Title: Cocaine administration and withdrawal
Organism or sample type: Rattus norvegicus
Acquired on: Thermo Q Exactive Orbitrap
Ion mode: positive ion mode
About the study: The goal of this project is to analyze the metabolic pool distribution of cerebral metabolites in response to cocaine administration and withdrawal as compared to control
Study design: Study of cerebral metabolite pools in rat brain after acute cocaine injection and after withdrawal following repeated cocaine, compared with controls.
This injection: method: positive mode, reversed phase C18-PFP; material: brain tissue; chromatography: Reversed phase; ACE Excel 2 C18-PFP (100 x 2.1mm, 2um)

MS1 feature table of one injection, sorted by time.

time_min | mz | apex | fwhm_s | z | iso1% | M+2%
4.87 | 914.7 | 6.4e4 | 3 | - | - | -
4.87 | 808.8 | 5.2e4 | 2 | - | - | -
4.87 | 855.3 | 5.1e4 | 3 | - | - | -
4.87 | 933.0 | 3.2e4 | 2 | - | - | -
4.87 | 172.3 | 2.9e4 | 8 | - | - | -
4.88 | 880.8 | 8.7e4 | 2 | - | - | -
4.88 | 824.6 | 4.2e4 | 3 | - | - | -
4.88 | 955.7 | 4.1e4 | 5 | - | - | -
4.88 | 810.8 | 3.5e4 | 2 | - | - | -
4.88 | 882.1 | 3.3e4 | 5 | - | - | -
4.88 | 805.5 | 3.3e4 | 3 | - | - | -
4.88 | 183.1 | 2.9e4 | 5 | - | - | -
4.88 | 822.8 | 2.6e4 | 3 | - | - | -
4.88 | 939.4 | 2.5e4 | 3 | - | - | -
4.89 | 803.3 | 9.7e4 | 3 | - | - | -
4.89 | 945.2 | 9.0e4 | 4 | - | - | -
4.89 | 835.4 | 5.2e4 | 4 | - | - | -
4.89 | 403.6 | 3.0e4 | 4 | - | - | -
4.89 | 819.2 | 2.5e4 | 3 | - | - | -
4.89 | 240.2 | 2.4e4 | 2 | - | - | -
4.89 | 384.7 | 2.4e4 | 3 | - | - | -
4.89 | 447.4 | 2.2e4 | 3 | - | - | -
4.90 | 864.9 | 9.9e4 | 3 | - | - | -
4.90 | 375.1 | 8.4e4 | 3 | - | - | -
4.90 | 956.9 | 7.9e4 | 3 | 1 | 52 | -
4.90 | 263.0 | 7.0e4 | 3 | - | - | -
4.90 | 377.0 | 6.7e4 | 2 | 1 | 25 | -
4.90 | 952.6 | 6.3e4 | 3 | - | - | -
4.90 | 293.8 | 5.5e4 | 2 | - | - | -
4.90 | 390.2 | 5.1e4 | 4 | - | - | -
4.90 | 982.4 | 4.7e4 | 2 | - | - | -
4.90 | 267.0 | 3.9e4 | 2 | - | - | -
4.90 | 276.9 | 3.9e4 | 4 | - | - | -
4.90 | 835.9 | 3.8e4 | 6 | - | - | -
4.90 | 296.4 | 3.6e4 | 4 | - | - | -
4.90 | 113.2 | 3.0e4 | 21 | - | - | -
4.90 | 403.2 | 3.0e4 | 2 | - | - | -
4.90 | 326.8 | 2.9e4 | 3 | 1 | 33 | -
4.90 | 849.7 | 2.9e4 | 4 | - | - | -
4.90 | 813.6 | 2.7e4 | 5 | - | - | -
4.90 | 391.1 | 2.3e4 | 5 | - | - | -
4.90 | 405.5 | 9.6e4 | 2 | 1 | 41 | -
4.90 | 253.1 | 7.9e4 | 3 | - | - | -
4.90 | 408.4 | 7.2e4 | 2 | 1 | 40 | 20
4.90 | 264.9 | 6.9e4 | 3 | - | - | -
4.90 | 376.2 | 6.9e4 | 2 | - | - | -
4.90 | 404.4 | 5.7e4 | 3 | - | - | -
4.90 | 374.0 | 4.9e4 | 5 | - | - | -
4.90 | 365.0 | 4.1e4 | 2 | - | - | -
4.90 | 294.9 | 3.3e4 | 3 | - | - | -
4.90 | 310.4 | 3.2e4 | 3 | - | - | -
4.90 | 883.0 | 2.9e4 | 7 | - | - | -
4.90 | 382.7 | 2.9e4 | 2 | 1 | 39 | -
4.90 | 502.7 | 2.5e4 | 3 | - | - | -
4.90 | 520.1 | 2.4e4 | 2 | - | - | -
4.90 | 516.3 | 2.3e4 | 2 | - | - | -
4.90 | 508.4 | 2.2e4 | 2 | - | - | -
4.91 | 270.1 | 3.8e4 | 3 | - | - | -
4.91 | 295.9 | 2.7e4 | 4 | - | - | -
4.91 | 310.9 | 2.6e4 | 2 | - | - | -
4.91 | 261.2 | 2.5e4 | 5 | - | - | -
4.91 | 94.4 | 2.5e4 | 9 | - | - | -
4.91 | 252.4 | 2.4e4 | 6 | - | - | -
4.91 | 415.4 | 2.1e4 | 3 | - | - | -
4.91 | 278.1 | 2.1e4 | 9 | - | - | -
4.92 | 293.3 | 4.5e4 | 3 | - | - | -
4.92 | 86.5 | 3.4e4 | 4 | - | - | -
4.92 | 505.8 | 3.3e4 | 3 | - | - | -
4.93 | 95.0 | 5.2e4 | 4 | - | - | -
4.93 | 470.3 | 2.7e4 | 4 | - | - | -
4.93 | 488.8 | 2.4e4 | 5 | - | - | -
4.94 | 475.4 | 2.6e4 | 3 | 1 | 38 | -
4.95 | 505.5 | 4.8e4 | 4 | - | - | -
4.95 | 500.4 | 4.3e4 | 2 | - | - | -
4.95 | 231.1 | 3.4e4 | 5 | - | - | -
4.95 | 300.2 | 3.3e4 | 3 | - | - | -
4.95 | 299.3 | 3.3e4 | 3 | - | - | -
4.96 | 179.2 | 7.9e4 | 3 | - | - | -
4.96 | 168.3 | 3.0e4 | 12 | - | - | -
4.96 | 829.6 | 2.7e4 | 2 | - | - | -
4.96 | 919.7 | 2.3e4 | 4 | - | - | -
4.97 | 451.1 | 6.0e4 | 2 | 1 | 25 | 19
4.97 | 160.3 | 4.7e4 | 6 | - | - | -
4.97 | 817.2 | 2.4e4 | 3 | - | - | -
4.97 | 467.3 | 5.9e4 | 1 | - | - | -
4.97 | 498.3 | 3.6e4 | 2 | 1 | 39 | -
4.98 | 200.2 | 5.3e4 | 4 | - | - | -
4.98 | 250.2 | 2.3e4 | 5 | - | - | -
4.99 | 227.2 | 3.2e4 | 24 | - | - | -
5.00 | 215.1 | 3.6e4 | 3 | - | - | -
5.00 | 170.1 | 3.3e4 | 5 | - | - | -
5.00 | 212.3 | 2.7e4 | 4 | - | - | -
5.01 | 326.5 | 6.6e4 | 2 | - | - | -
5.01 | 258.1 | 3.5e4 | 2 | - | - | -
5.01 | 298.6 | 2.6e4 | 4 | - | - | -
5.02 | 300.1 | 6.8e4 | 2 | - | - | -
5.02 | 283.2 | 3.1e4 | 4 | - | - | -
5.02 | 467.0 | 2.7e4 | 3 | - | - | -
5.03 | 299.4 | 4.8e4 | 3 | - | - | -
5.03 | 484.0 | 2.3e4 | 3 | - | - | -
5.03 | 271.2 | 4.9e4 | 3 | - | - | -
5.03 | 248.1 | 4.1e4 | 3 | - | - | -
5.03 | 233.1 | 3.4e4 | 9 | - | - | -
5.03 | 528.3 | 2.8e4 | 4 | - | - | -
5.04 | 234.0 | 9.2e4 | 4 | - | - | -
5.04 | 335.2 | 6.4e4 | 3 | - | - | -
5.04 | 216.3 | 4.7e4 | 3 | - | - | -
5.04 | 533.5 | 3.0e4 | 4 | - | - | -
5.05 | 330.0 | 9.4e4 | 3 | - | - | -
5.05 | 391.2 | 5.3e4 | 3 | - | - | -
5.05 | 239.2 | 5.0e4 | 3 | - | - | -
5.05 | 558.3 | 4.4e4 | 2 | - | - | -
5.05 | 218.1 | 3.2e4 | 19 | - | - | -
5.05 | 447.1 | 2.6e4 | 4 | - | - | -
5.05 | 389.2 | 7.3e4 | 3 | 1 | 25 | -
5.05 | 357.2 | 3.8e4 | 3 | - | - | -
5.05 | 393.2 | 3.8e4 | 3 | - | - | -
5.05 | 144.5 | 3.8e4 | 3 | - | - | -
5.05 | 563.4 | 3.4e4 | 3 | - | - | -
5.05 | 373.2 | 3.0e4 | 3 | - | - | -
5.05 | 286.2 | 2.2e4 | 10 | - | - | -
5.06 | 95.2 | 5.1e4 | 6 | - | - | -
5.06 | 299.1 | 4.5e4 | 3 | - | - | -
5.06 | 403.5 | 2.8e4 | 5 | - | - | -
5.06 | 353.3 | 2.3e4 | 5 | - | - | -
5.07 | 284.1 | 8.8e4 | 3 | - | - | -
5.07 | 267.2 | 5.3e4 | 3 | - | - | -
5.07 | 525.3 | 4.9e4 | 4 | - | - | -
5.07 | 339.3 | 3.9e4 | 3 | - | - | -
5.07 | 519.2 | 2.9e4 | 5 | - | - | -
5.07 | 522.2 | 2.2e4 | 3 | - | - | -
5.07 | 519.8 | 6.7e4 | 3 | - | - | -
5.07 | 329.3 | 3.7e4 | 6 | - | - | -
5.07 | 503.0 | 3.5e4 | 3 | - | - | -
5.07 | 330.2 | 3.1e4 | 2 | - | - | -
5.07 | 400.4 | 2.5e4 | 3 | - | - | -
5.07 | 162.1 | 2.3e4 | 17 | - | - | -
5.08 | 262.0 | 5.4e4 | 2 | - | - | -
5.08 | 256.2 | 3.1e4 | 5 | - | - | -
5.08 | 454.1 | 2.8e4 | 3 | - | - | -
5.09 | 539.5 | 7.7e4 | 2 | - | - | -
5.09 | 545.4 | 7.5e4 | 2 | 1 | 32 | 27
5.09 | 570.1 | 5.9e4 | 2 | 1 | 51 | 24
5.09 | 347.2 | 5.8e4 | 2 | 1 | 36 | -
5.09 | 523.2 | 4.6e4 | 2 | - | - | -
5.09 | 383.8 | 3.3e4 | 3 | - | - | -
5.09 | 526.4 | 2.7e4 | 4 | - | - | -
5.09 | 416.5 | 2.5e4 | 6 | - | - | -
5.10 | 341.3 | 6.9e4 | 3 | - | - | -
5.10 | 426.4 | 3.1e4 | 3 | - | - | -
5.10 | 388.5 | 2.7e4 | 6 | - | - | -
5.10 | 511.2 | 2.4e4 | 10 | - | - | -
5.11 | 243.2 | 3.9e4 | 6 | - | - | -
5.11 | 228.3 | 3.3e4 | 5 | - | - | -
5.11 | 282.4 | 3.2e4 | 4 | - | - | -
5.11 | 412.2 | 2.3e4 | 3 | - | - | -
5.11 | 538.6 | 2.3e4 | 4 | - | - | -
5.11 | 229.2 | 9.9e4 | 3 | - | - | -
5.11 | 283.3 | 7.9e4 | 3 | - | - | -
5.11 | 244.1 | 6.7e4 | 4 | - | - | -
5.11 | 245.2 | 4.9e4 | 6 | - | - | -
5.11 | 251.2 | 4.8e4 | 6 | - | - | -
5.11 | 191.2 | 4.0e4 | 10 | - | - | -
5.11 | 277.1 | 3.9e4 | 6 | - | - | -
5.11 | 269.1 | 3.8e4 | 12 | - | - | -
5.11 | 247.1 | 3.6e4 | 3 | - | - | -
5.11 | 223.2 | 3.2e4 | 15 | - | - | -
5.11 | 230.2 | 3.2e4 | 9 | - | - | -
5.11 | 275.1 | 2.8e4 | 5 | - | - | -
5.11 | 252.2 | 2.3e4 | 5 | - | - | -
5.12 | 164.3 | 4.8e4 | 18 | - | - | -
5.12 | 621.5 | 4.6e4 | 3 | 1 | 54 | -
5.12 | 265.2 | 4.6e4 | 4 | - | - | -
5.12 | 616.4 | 4.0e4 | 2 | - | - | -
5.12 | 249.2 | 2.8e4 | 10 | - | - | -
5.12 | 129.2 | 2.7e4 | 18 | - | - | -
5.12 | 286.5 | 2.6e4 | 4 | - | - | -
5.12 | 133.2 | 2.5e4 | 23 | - | - | -
5.12 | 351.2 | 2.3e4 | 3 | - | - | -
5.13 | 260.1 | 9.9e4 | 3 | - | - | -
5.13 | 225.1 | 5.0e4 | 3 | - | - | -
5.13 | 344.1 | 4.2e4 | 4 | - | - | -
5.13 | 591.3 | 3.6e4 | 2 | 1 | 42 | -
5.13 | 261.2 | 3.1e4 | 7 | - | - | -
5.13 | 220.1 | 3.0e4 | 18 | - | - | -
5.13 | 242.3 | 2.7e4 | 4 | - | - | -
5.13 | 354.3 | 9.4e4 | 2 | 1 | 36 | -
5.13 | 359.3 | 7.4e4 | 3 | - | - | -
5.13 | 669.2 | 4.1e4 | 2 | - | - | -
5.13 | 646.5 | 3.8e4 | 2 | - | - | -
5.13 | 236.2 | 3.7e4 | 4 | - | - | -
5.13 | 428.4 | 3.7e4 | 3 | - | - | -
5.13 | 590.0 | 3.6e4 | 5 | - | - | -
5.13 | 345.2 | 3.6e4 | 4 | - | - | -
5.13 | 575.4 | 3.4e4 | 5 | 1 | 42 | -
5.13 | 327.3 | 3.4e4 | 6 | - | - | -
5.13 | 456.2 | 3.4e4 | 6 | - | - | -
5.13 | 232.1 | 2.8e4 | 9 | - | - | -
5.13 | 598.1 | 2.6e4 | 6 | - | - | -
5.13 | 349.3 | 2.3e4 | 5 | - | - | -
5.13 | 458.1 | 2.3e4 | 3 | - | - | -
5.13 | 394.4 | 2.2e4 | 9 | - | - | -
5.14 | 383.1 | 6.8e4 | 3 | - | - | -
5.14 | 647.1 | 5.3e4 | 2 | 1 | 54 | -
5.14 | 595.3 | 3.3e4 | 3 | - | - | -
5.14 | 322.5 | 3.2e4 | 3 | - | - | -
5.14 | 377.1 | 2.8e4 | 5 | - | - | -
5.14 | 375.4 | 2.6e4 | 2 | - | - | -
5.15 | 213.1 | 3.4e4 | 8 | - | - | -
5.15 | 241.2 | 2.8e4 | 8 | - | - | -
5.15 | 286.1 | 2.5e4 | 6 | - | - | -
5.15 | 381.7 | 2.5e4 | 3 | - | - | -
5.15 | 148.3 | 2.2e4 | 5 | - | - | -
5.15 | 656.5 | 2.2e4 | 6 | 1 | 42 | -
5.16 | 320.1 | 5.3e4 | 3 | - | - | -
5.16 | 297.2 | 4.5e4 | 5 | - | - | -
5.16 | 294.0 | 4.3e4 | 3 | - | - | -
5.16 | 466.2 | 3.9e4 | 3 | - | - | -
5.16 | 471.4 | 3.2e4 | 4 | - | - | -
5.16 | 240.2 | 2.9e4 | 5 | - | - | -
5.16 | 287.5 | 2.4e4 | 5 | - | - | -
5.16 | 143.2 | 2.1e4 | 11 | - | - | -
5.16 | 235.2 | 6.9e4 | 3 | - | - | -
5.16 | 331.4 | 6.7e4 | 2 | - | - | -
5.16 | 202.0 | 4.0e4 | 27 | - | - | -
5.16 | 574.3 | 3.8e4 | 3 | - | - | -
5.16 | 194.3 | 3.6e4 | 9 | - | - | -
5.16 | 617.5 | 3.6e4 | 5 | - | - | -
5.16 | 336.5 | 3.3e4 | 4 | - | - | -
5.16 | 674.4 | 2.8e4 | 3 | - | - | -
5.16 | 237.2 | 2.7e4 | 9 | - | - | -
5.16 | 272.1 | 2.7e4 | 12 | - | - | -
5.16 | 597.0 | 2.7e4 | 8 | - | - | -
5.16 | 193.1 | 2.5e4 | 10 | - | - | -
5.16 | 321.3 | 2.4e4 | 6 | - | - | -
5.17 | 642.2 | 7.0e4 | 2 | 1 | 52 | -
5.17 | 343.2 | 4.0e4 | 5 | - | - | -
5.17 | 534.0 | 3.5e4 | 4 | - | - | -
5.17 | 679.5 | 3.0e4 | 5 | 1 | 60 | -
5.17 | 644.4 | 2.8e4 | 4 | - | - | -
5.17 | 618.6 | 2.4e4 | 6 | - | - | -
5.17 | 431.3 | 2.4e4 | 13 | - | - | -
5.17 | 649.8 | 2.3e4 | 4 | - | - | -
5.17 | 317.2 | 2.2e4 | 7 | - | - | -
5.18 | 341.9 | 8.1e4 | 2 | - | - | -
5.18 | 426.2 | 7.6e4 | 2 | 1 | 45 | -
5.18 | 533.6 | 4.5e4 | 3 | - | - | -
5.18 | 440.3 | 3.0e4 | 5 | - | - | -
5.18 | 105.0 | 8.6e4 | 24 | - | - | -
5.18 | 610.3 | 2.8e4 | 3 | - | - | -
5.18 | 539.3 | 2.4e4 | 3 | - | - | -
5.19 | 281.2 | 5.6e4 | 4 | - | - | -
5.19 | 298.2 | 5.0e4 | 4 | - | - | -
5.19 | 219.2 | 3.1e4 | 6 | - | - | -
5.19 | 259.2 | 2.6e4 | 6 | - | - | -
5.19 | 457.3 | 2.5e4 | 8 | - | - | -
5.19 | 168.2 | 2.4e4 | 6 | - | - | -
5.19 | 881.8 | 2.3e4 | 3 | 1 | 55 | -
5.19 | 651.1 | 2.2e4 | 8 | - | - | -
5.19 | 207.2 | 2.1e4 | 11 | - | - | -
5.20 | 365.2 | 2.9e4 | 4 | - | - | -
5.20 | 221.2 | 2.5e4 | 9 | - | - | -
5.20 | 211.2 | 2.4e4 | 15 | - | - | -
5.21 | 284.0 | 9.7e4 | 2 | - | - | -
5.21 | 314.1 | 7.4e4 | 3 | - | - | -
5.21 | 319.3 | 4.9e4 | 3 | - | - | -
5.21 | 276.1 | 3.6e4 | 10 | - | - | -
5.21 | 608.2 | 3.5e4 | 8 | - | - | -
5.21 | 595.3 | 2.8e4 | 3 | - | - | -
5.21 | 596.2 | 2.2e4 | 9 | - | - | -
5.21 | 119.1 | 3.8e4 | 10 | - | - | -
5.21 | 285.2 | 3.8e4 | 6 | - | - | -
5.21 | 270.4 | 2.6e4 | 2 | - | - | -
5.22 | 392.3 | 5.8e4 | 3 | - | - | -
5.22 | 268.2 | 4.6e4 | 2 | - | - | -
5.22 | 465.3 | 4.3e4 | 2 | - | - | -
5.22 | 422.1 | 3.3e4 | 4 | - | - | -
5.22 | 737.5 | 3.3e4 | 2 | 1 | 67 | -
5.22 | 903.6 | 3.0e4 | 12 | - | - | -
5.22 | 484.8 | 2.2e4 | 6 | - | - | -
5.23 | 463.3 | 9.9e4 | 2 | 1 | 31 | -
5.23 | 461.3 | 9.9e4 | 2 | 1 | 34 | -
5.23 | 420.2 | 6.7e4 | 3 | - | - | -
5.23 | 429.4 | 5.9e4 | 2 | 1 | 43 | -
5.23 | 278.5 | 5.7e4 | 3 | - | - | -
5.23 | 389.2 | 4.2e4 | 2 | - | - | -
5.23 | 462.1 | 3.7e4 | 5 | - | - | -
5.23 | 460.4 | 2.9e4 | 4 | - | - | -
5.23 | 696.8 | 2.8e4 | 2 | - | - | -
5.23 | 423.1 | 2.7e4 | 2 | - | - | -
5.23 | 446.4 | 2.7e4 | 2 | - | - | -
5.23 | 388.1 | 2.5e4 | 14 | - | - | -
5.23 | 144.3 | 2.5e4 | 9 | - | - | -
5.23 | 578.4 | 2.5e4 | 3 | - | - | -
5.23 | 364.1 | 2.3e4 | 10 | - | - | -
5.23 | 478.2 | 2.2e4 | 9 | - | - | -
5.23 | 419.9 | 7.7e4 | 2 | - | - | -
5.23 | 445.3 | 5.4e4 | 2 | - | - | -
5.23 | 421.1 | 3.7e4 | 3 | - | - | -
5.23 | 367.4 | 3.3e4 | 7 | - | - | -
5.23 | 491.4 | 3.0e4 | 4 | - | - | -
5.23 | 425.2 | 3.0e4 | 3 | - | - | -
5.23 | 479.4 | 2.7e4 | 6 | - | - | -
5.23 | 684.3 | 2.7e4 | 4 | - | - | -
5.23 | 476.4 | 2.4e4 | 11 | - | - | -
5.23 | 481.3 | 2.2e4 | 3 | - | - | -
5.24 | 646.4 | 3.2e4 | 4 | - | - | -
5.24 | 406.2 | 2.6e4 | 5 | - | - | -
5.24 | 149.1 | 2.3e4 | 20 | - | - | -
5.25 | 578.8 | 3.0e4 | 3 | - | - | -
5.25 | 645.4 | 2.5e4 | 3 | - | - | -
5.25 | 194.3 | 2.4e4 | 5 | - | - | -
5.25 | 339.3 | 9.6e4 | 2 | - | - | -
5.25 | 280.2 | 5.6e4 | 4 | - | - | -
5.25 | 295.9 | 3.9e4 | 5 | - | - | -
5.25 | 302.2 | 3.4e4 | 5 | - | - | -
5.25 | 294.2 | 2.4e4 | 8 | - | - | -
5.25 | 554.0 | 2.2e4 | 3 | - | - | -
5.26 | 205.2 | 4.6e4 | 18 | - | - | -
5.26 | 538.2 | 4.0e4 | 3 | - | - | -
5.26 | 274.2 | 3.6e4 | 6 | - | - | -
5.26 | 613.7 | 3.1e4 | 5 | - | - | -
5.26 | 603.5 | 2.7e4 | 3 | - | - | -
5.26 | 639.5 | 2.5e4 | 2 | - | - | -
5.26 | 587.3 | 2.2e4 | 2 | - | - | -
5.27 | 103.2 | 4.5e4 | 6 | - | - | -
5.27 | 387.3 | 3.4e4 | 3 | - | - | -
5.27 | 399.3 | 3.4e4 | 3 | - | - | -
5.27 | 795.6 | 3.1e4 | 2 | 1 | 60 | -
5.27 | 358.2 | 3.0e4 | 6 | - | - | -
5.27 | 689.6 | 3.0e4 | 5 | - | - | -
5.27 | 651.5 | 2.9e4 | 3 | - | - | -
5.27 | 171.2 | 2.8e4 | 6 | - | - | -
5.27 | 513.9 | 2.7e4 | 6 | 1 | 49 | -
5.27 | 602.4 | 2.5e4 | 6 | - | - | -
5.27 | 598.4 | 2.4e4 | 6 | - | - | -
5.27 | 558.4 | 2.3e4 | 5 | - | - | -
5.27 | 475.2 | 2.3e4 | 2 | - | - | -
5.27 | 203.1 | 3.9e4 | 7 | - | - | -
5.27 | 166.1 | 3.6e4 | 25 | - | - | -
5.27 | 204.2 | 2.7e4 | 6 | - | - | -
5.27 | 666.5 | 2.5e4 | 6 | - | - | -
5.28 | 619.5 | 3.3e4 | 5 | - | - | -
5.28 | 620.6 | 3.2e4 | 6 | - | - | -
5.29 | 340.1 | 5.4e4 | 2 | - | - | -
5.29 | 345.3 | 3.9e4 | 2 | - | - | -
5.29 | 522.6 | 3.9e4 | 3 | - | - | -
5.29 | 282.4 | 3.4e4 | 7 | - | - | -
5.29 | 264.1 | 2.7e4 | 6 | - | - | -
5.29 | 441.4 | 2.4e4 | 6 | - | - | -
5.30 | 853.7 | 3.2e4 | 2 | - | - | -
5.30 | 308.2 | 2.8e4 | 6 | - | - | -
5.30 | 352.3 | 2.7e4 | 4 | - | - | -
5.30 | 390.1 | 2.4e4 | 14 | - | - | -
5.30 | 396.3 | 2.3e4 | 6 | - | - | -
5.30 | 468.5 | 2.2e4 | 3 | - | - | -
5.30 | 484.4 | 2.2e4 | 6 | - | - | -
5.30 | 273.1 | 4.7e4 | 6 | - | - | -
5.30 | 371.2 | 4.2e4 | 4 | - | - | -
5.30 | 631.2 | 3.1e4 | 4 | 1 | 58 | -
5.30 | 639.9 | 2.7e4 | 4 | - | - | -
5.30 | 372.2 | 2.6e4 | 9 | - | - | -
5.30 | 594.8 | 2.5e4 | 3 | - | - | -
5.30 | 681.0 | 2.4e4 | 3 | - | - | -
5.30 | 286.3 | 2.4e4 | 11 | - | - | -
5.30 | 525.1 | 2.3e4 | 3 | - | - | -
5.30 | 672.5 | 2.3e4 | 7 | 1 | 62 | -
5.30 | 467.2 | 2.2e4 | 8 | - | - | -
5.30 | 355.2 | 2.2e4 | 11 | - | - | -
5.31 | 608.4 | 4.1e4 | 7 | - | - | -
5.31 | 252.1 | 2.7e4 | 2 | - | - | -
5.31 | 636.3 | 2.7e4 | 5 | - | - | -
5.31 | 485.4 | 2.5e4 | 11 | - | - | -
5.31 | 573.2 | 2.4e4 | 8 | - | - | -
5.32 | 257.0 | 4.8e4 | 7 | - | - | -
5.32 | 665.6 | 2.7e4 | 7 | - | - | -
5.32 | 680.0 | 2.2e4 | 3 | - | - | -
5.33 | 550.8 | 7.0e4 | 2 | 1 | 55 | -
5.33 | 295.3 | 5.5e4 | 4 | - | - | -
5.33 | 357.2 | 4.5e4 | 6 | - | - | -
5.33 | 401.4 | 3.8e4 | 5 | - | - | -
5.33 | 293.2 | 3.7e4 | 6 | - | - | -
5.33 | 309.3 | 3.6e4 | 4 | - | - | -
5.33 | 287.2 | 2.8e4 | 18 | - | - | -
5.33 | 528.3 | 2.4e4 | 5 | - | - | -
5.33 | 577.5 | 2.2e4 | 6 | - | - | -
5.33 | 304.1 | 8.3e4 | 2 | - | - | -
5.33 | 662.3 | 3.6e4 | 4 | - | - | -
5.33 | 312.2 | 3.2e4 | 4 | - | - | -
5.33 | 621.6 | 2.9e4 | 5 | - | - | -
5.33 | 317.3 | 2.7e4 | 4 | - | - | -
5.33 | 911.6 | 2.4e4 | 6 | - | - | -
5.33 | 489.5 | 2.4e4 | 6 | - | - | -
5.33 | 634.2 | 2.2e4 | 6 | - | - | -
5.33 | 881.7 | 2.1e4 | 4 | - | - | -
5.34 | 405.4 | 4.3e4 | 2 | - | - | -
5.34 | 475.6 | 2.3e4 | 4 | - | - | -
5.34 | 356.2 | 2.3e4 | 3 | - | - | -
5.34 | 540.2 | 2.1e4 | 13 | - | - | -
5.34 | 615.3 | 2.1e4 | 22 | - | - | -
